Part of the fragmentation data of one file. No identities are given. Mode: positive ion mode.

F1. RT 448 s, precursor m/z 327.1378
strong (>30%): 64.977 80.948 81.070 89.060 143.011 172.036 196.986 200.033 219.105 237.116 245.948 275.075 281.107 299.118

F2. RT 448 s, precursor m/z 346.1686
strong (>30%): 237.117 281.106 299.117
medium (5-30%): 83.074 85.905 203.248 219.106 261.095 272.052 304.121 331.182

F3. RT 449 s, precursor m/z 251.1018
strong (>30%): 251.102
weak (<5%): 209.118

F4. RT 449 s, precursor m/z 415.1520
strong (>30%): 73.047 91.057 142.939 344.977
medium (5-30%): 114.073 326.967 351.125
weak (<5%): 50.903 58.034 59.888 215.179 288.299 367.992 399.005

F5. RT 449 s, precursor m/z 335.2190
strong (>30%): 335.219

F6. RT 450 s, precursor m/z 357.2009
strong (>30%): 357.201
medium (5-30%): 73.047 88.112 91.057
weak (<5%): 119.907 152.008 229.081 245.076 295.315 324.986 341.018 342.997

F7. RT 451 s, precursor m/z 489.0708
strong (>30%): 489.071
weak (<5%): 54.342 418.994 471.058

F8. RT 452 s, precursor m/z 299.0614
strong (>30%): 299.062
medium (5-30%): 281.051
weak (<5%): 64.977 67.957 80.948 85.880 106.143 108.988 135.003 271.145 283.031 283.049 285.028

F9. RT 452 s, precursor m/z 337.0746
strong (>30%): 337.075
weak (<5%): 80.948

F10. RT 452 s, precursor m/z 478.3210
strong (>30%): 478.322
weak (<5%): 86.096 125.000 163.015 419.255 434.259

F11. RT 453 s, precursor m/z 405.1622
strong (>30%): 323.159
weak (<5%): 52.010 64.977 219.223 223.044

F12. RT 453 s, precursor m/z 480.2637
strong (>30%): 480.265
weak (<5%): 86.097 184.073 434.271 450.267

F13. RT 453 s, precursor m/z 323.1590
strong (>30%): 323.160
weak (<5%): 64.977 81.070 131.086 155.974 173.132 300.064

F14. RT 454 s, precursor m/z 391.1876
strong (>30%): 50.955 58.989 110.923 149.023 184.073 227.032 370.259 382.246
medium (5-30%): 96.962

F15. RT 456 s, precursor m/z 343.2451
strong (>30%): 343.246
weak (<5%): 137.020 240.233

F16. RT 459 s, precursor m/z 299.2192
strong (>30%): 299.219
weak (<5%): 55.927 64.977 78.079 90.116 135.003 167.094 190.937 271.145

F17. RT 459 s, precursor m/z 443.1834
strong (>30%): 142.939
weak (<5%): 87.075 111.972 179.965 184.005 184.888 267.193 443.186

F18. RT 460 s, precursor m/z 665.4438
strong (>30%): 665.444
weak (<5%): 73.939 150.176 182.864 183.072 245.245 245.909 248.817 354.654 378.122 544.328

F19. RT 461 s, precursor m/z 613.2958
strong (>30%): 613.294
medium (5-30%): 313.154 437.262 595.283
weak (<5%): 78.058 79.962 156.895 334.990

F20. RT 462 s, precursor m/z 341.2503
strong (>30%): 341.251
medium (5-30%): 57.070 61.011 69.070 81.070 83.086 95.064 95.086 109.101 123.117 176.107 273.791 281.228 291.078

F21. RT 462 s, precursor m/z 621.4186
strong (>30%): 621.418
weak (<5%): 51.939 53.909 62.070 69.047 74.899 127.960 320.803 539.405

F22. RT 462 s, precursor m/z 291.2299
strong (>30%): 291.230
medium (5-30%): 161.096 231.175
weak (<5%): 126.896 178.900 181.155

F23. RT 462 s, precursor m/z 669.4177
strong (>30%): 669.417
weak (<5%): 89.888 110.121 141.052 141.931 198.841 294.352 303.329 314.748 339.795 381.164 465.538 572.048

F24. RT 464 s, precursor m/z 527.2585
strong (>30%): 527.258
medium (5-30%): 351.287
weak (<5%): 50.059 77.081 82.898 90.977 116.992 222.215 236.998 314.367 351.227 509.251

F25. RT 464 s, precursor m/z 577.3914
strong (>30%): 577.392
weak (<5%): 54.931 109.101 141.858 184.073 202.144 277.902 319.011 325.386 350.782 437.265 495.222 518.768

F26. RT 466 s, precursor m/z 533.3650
strong (>30%): 533.366
weak (<5%): 60.085 164.921 211.068 330.177

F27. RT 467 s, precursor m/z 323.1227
strong (>30%): 62.982 323.123
medium (5-30%): 210.998
weak (<5%): 64.977 167.008

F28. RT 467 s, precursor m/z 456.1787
strong (>30%): 142.939 415.153
medium (5-30%): 56.997 62.985 96.990 100.110 184.073 290.804

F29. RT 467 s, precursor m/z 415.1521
strong (>30%): 142.939
medium (5-30%): 415.151
weak (<5%): 64.977 73.047 95.086 95.921 123.001 194.974 215.179 217.990 231.827 268.927 344.977 370.042 373.923

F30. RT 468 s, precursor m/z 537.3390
strong (>30%): 537.339
weak (<5%): 59.705

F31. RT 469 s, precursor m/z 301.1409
strong (>30%): 301.141
weak (<5%): 104.107 171.005 184.074 245.078

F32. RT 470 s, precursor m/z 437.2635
strong (>30%): 437.264
weak (<5%): 52.752 56.608 64.746 68.712 69.789 71.670 82.701 88.591 92.796 93.087 112.574 181.616 296.497 404.112

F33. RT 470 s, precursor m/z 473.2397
strong (>30%): 80.948
medium (5-30%): 164.921 180.051 307.188 359.069 437.264 473.240
weak (<5%): 50.908 116.029 175.180 201.117 278.812

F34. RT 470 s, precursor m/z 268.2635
strong (>30%): 268.264
weak (<5%): 57.070 71.085 75.051 86.060 104.992 117.147 153.914 211.206 227.965 241.054 263.095

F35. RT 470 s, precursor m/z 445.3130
strong (>30%): 445.314
weak (<5%): 142.938

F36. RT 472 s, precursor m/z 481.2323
strong (>30%): 481.232
medium (5-30%): 104.107 146.982 184.073 435.275
weak (<5%): 61.058 105.110 107.997 112.863 185.077 335.259 357.241 394.298 399.884 436.247 437.206 444.362

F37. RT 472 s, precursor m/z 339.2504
strong (>30%): 339.251
weak (<5%): 52.648 55.701 57.871 65.451 74.441 99.693 119.733 135.508 144.895 149.882 166.349 206.716

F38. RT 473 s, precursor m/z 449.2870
strong (>30%): 449.287
weak (<5%): 87.936 178.214 226.921 276.244 318.240 337.744 371.314

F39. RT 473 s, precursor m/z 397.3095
strong (>30%): 397.310
medium (5-30%): 81.070 93.070 97.101 133.102 145.101 147.117 159.117 161.133 173.133 199.148 213.164
weak (<5%): 123.117 136.160 184.075 189.793 193.008 316.322

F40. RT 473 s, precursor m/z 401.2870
strong (>30%): 401.287
weak (<5%): 400.984

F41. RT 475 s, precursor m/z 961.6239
strong (>30%): 184.073 468.308
medium (5-30%): 104.107 494.323
weak (<5%): 52.035 86.096 125.000 258.110 450.297 476.313 961.623

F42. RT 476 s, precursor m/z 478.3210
strong (>30%): 478.322
weak (<5%): 86.097 125.000 163.016 329.201 419.255 434.259

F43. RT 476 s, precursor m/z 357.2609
strong (>30%): 357.261
weak (<5%): 73.047 88.112 91.057

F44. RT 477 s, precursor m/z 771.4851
strong (>30%): 771.486
medium (5-30%): 146.981 184.074 647.502
weak (<5%): 64.978 75.061 131.011 326.263 358.084 496.800

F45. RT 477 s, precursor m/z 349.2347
strong (>30%): 349.235
medium (5-30%): 158.888 290.872 292.779 308.154

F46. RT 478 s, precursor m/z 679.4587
strong (>30%): 679.460
weak (<5%): 56.064 97.045 108.075 116.909 154.853 184.073 194.905 453.252 503.258 518.142 544.584 576.895

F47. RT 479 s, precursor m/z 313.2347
strong (>30%): 313.235
weak (<5%): 104.107 184.073

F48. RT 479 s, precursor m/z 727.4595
strong (>30%): 727.459
medium (5-30%): 184.073
weak (<5%): 57.976 67.973 236.017 240.204 240.239 356.324 433.145 623.189 641.350

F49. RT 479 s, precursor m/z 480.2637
strong (>30%): 480.264
medium (5-30%): 434.272
weak (<5%): 184.074 435.244 436.202 450.267

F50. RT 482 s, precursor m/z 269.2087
strong (>30%): 269.209
medium (5-30%): 104.992
weak (<5%): 116.143 186.995 245.020 257.743

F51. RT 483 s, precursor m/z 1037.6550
strong (>30%): 184.073 494.324
medium (5-30%): 104.107 544.339
weak (<5%): 54.925 86.096 125.000 476.313 495.328 526.328

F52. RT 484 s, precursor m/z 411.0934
strong (>30%): 411.094
weak (<5%): 396.071

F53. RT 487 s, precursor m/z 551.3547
strong (>30%): 551.355
weak (<5%): 61.262 104.107 465.246

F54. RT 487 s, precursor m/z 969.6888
strong (>30%): 85.028 426.357
weak (<5%): 60.081 77.098 104.107 138.103 147.112 356.116 366.043 367.284 400.137 533.732 540.714 680.191

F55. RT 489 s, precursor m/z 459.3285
strong (>30%): 459.329
weak (<5%): 51.037

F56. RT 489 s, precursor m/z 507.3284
strong (>30%): 507.329
weak (<5%): 56.370 146.982 421.220

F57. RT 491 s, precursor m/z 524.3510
strong (>30%): 481.232
medium (5-30%): 104.107 120.966 184.073 195.003 383.255 401.265 437.259 463.222 480.302
weak (<5%): 145.998 164.008 176.144 176.993 186.078 361.274 451.262 482.235

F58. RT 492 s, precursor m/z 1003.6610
strong (>30%): 184.073
medium (5-30%): 104.107 496.339 508.339
weak (<5%): 86.096 125.000 133.991 180.943 198.089 201.210 228.801 242.012 334.979 335.799 469.064 490.329 517.812 604.180

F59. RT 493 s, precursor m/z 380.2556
strong (>30%): 264.269
medium (5-30%): 82.065
weak (<5%): 103.911 166.057 171.972 184.073 191.928 247.245 256.930 295.792 327.372

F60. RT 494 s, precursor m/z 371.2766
strong (>30%): 371.277
medium (5-30%): 102.128
weak (<5%): 88.112

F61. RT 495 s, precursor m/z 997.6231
strong (>30%): 104.107 184.073 520.339
medium (5-30%): 61.064 402.719 464.772 927.332 928.728

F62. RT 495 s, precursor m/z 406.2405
strong (>30%): 335.167 406.240
medium (5-30%): 60.945 79.107 84.895 86.096 309.151 310.670 337.181 350.179

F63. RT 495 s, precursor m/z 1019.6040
strong (>30%): 104.107 483.247 542.321
medium (5-30%): 146.982 227.905 337.273 544.251 691.490 776.996 959.860
weak (<5%): 87.910 101.082 121.990 242.077 567.599

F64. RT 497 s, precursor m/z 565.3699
strong (>30%): 565.371
medium (5-30%): 104.107
weak (<5%): 53.901 82.006 159.974 468.818 507.250

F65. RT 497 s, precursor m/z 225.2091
strong (>30%): 102.128
medium (5-30%): 88.112

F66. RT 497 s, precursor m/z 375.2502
strong (>30%): 375.251
weak (<5%): 249.110

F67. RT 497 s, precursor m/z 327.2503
strong (>30%): 327.250
weak (<5%): 116.053

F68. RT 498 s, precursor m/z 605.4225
strong (>30%): 605.422
weak (<5%): 66.835 67.269 75.602 77.573 80.679 97.249 97.737 121.184 310.587 312.668 506.588

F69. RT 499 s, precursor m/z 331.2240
strong (>30%): 331.225
weak (<5%): 50.494 56.000 60.305 64.291 82.367 118.337 119.375 126.363

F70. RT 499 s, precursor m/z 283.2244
strong (>30%): 283.225
medium (5-30%): 74.964 129.989 133.086
weak (<5%): 56.047 90.874

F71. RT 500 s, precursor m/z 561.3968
strong (>30%): 561.397
weak (<5%): 111.862 138.914 446.673

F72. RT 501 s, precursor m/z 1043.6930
strong (>30%): 104.107 184.073 378.990
medium (5-30%): 59.969 194.103 196.254 459.261 534.066 653.361 724.082 729.323 963.874

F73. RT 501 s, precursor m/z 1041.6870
strong (>30%): 184.073 546.355
medium (5-30%): 104.107 496.339
weak (<5%): 60.081 86.096 125.000 478.329 528.344

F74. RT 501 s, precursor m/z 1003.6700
strong (>30%): 184.073
medium (5-30%): 104.107 496.339 508.339
weak (<5%): 86.096 125.000 133.991 180.943 198.089 201.210 228.801 242.012 334.979 335.799 469.064 490.329 517.812 604.180
